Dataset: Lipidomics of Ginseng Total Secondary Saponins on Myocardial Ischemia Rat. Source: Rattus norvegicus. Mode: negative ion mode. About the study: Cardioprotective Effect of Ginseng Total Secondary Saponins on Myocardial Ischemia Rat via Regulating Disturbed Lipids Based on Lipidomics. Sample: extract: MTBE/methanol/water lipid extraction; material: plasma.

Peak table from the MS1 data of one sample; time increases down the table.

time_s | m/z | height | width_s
733 | 826.302 | 4.0e3 | 4
733 | 826.158 | 4.0e3 | 6
733 | 826.245 | 3.6e3 | 7
733 | 876.607 | 2.2e3 | 7
734 | 827.623 | 8.9e3 | 5
734 | 826.359 | 6.1e3 | 6
734 | 826.770 | 5.7e3 | 4
734 | 884.522 | 4.9e3 | 5
734 | 910.520 | 4.7e3 | 4
734 | 826.763 | 4.2e3 | 10
735 | 827.599 | 1.1e4 | 5
735 | 885.340 | 8.2e3 | 7
735 | 886.465 | 7.2e3 | 3
735 | 885.783 | 7.0e3 | 6
735 | 885.843 | 6.8e3 | 4
735 | 886.584 | 6.7e3 | 5
735 | 885.766 | 6.0e3 | 4
735 | 885.866 | 5.9e3 | 8
735 | 885.286 | 5.9e3 | 5
735 | 826.292 | 4.8e3 | 9
735 | 826.807 | 4.2e3 | 4
735 | 885.983 | 3.7e3 | 8
736 | 834.567 | 1.1e4 | 10
736 | 826.900 | 6.3e3 | 4
736 | 885.899 | 5.4e3 | 5
736 | 885.119 | 4.6e3 | 4
736 | 826.178 | 4.4e3 | 5
736 | 827.734 | 3.5e3 | 10
736 | 884.302 | 3.0e3 | 9
738 | 802.343 | 1.0e4 | 5
738 | 742.540 | 9.8e3 | 6
738 | 803.693 | 9.2e3 | 5
738 | 802.826 | 8.0e3 | 5
738 | 802.268 | 7.8e3 | 6
738 | 803.758 | 7.5e3 | 4
738 | 802.793 | 6.9e3 | 5
738 | 803.740 | 6.4e3 | 4
738 | 802.252 | 6.2e3 | 5
738 | 803.800 | 6.2e3 | 4
738 | 802.168 | 6.0e3 | 7
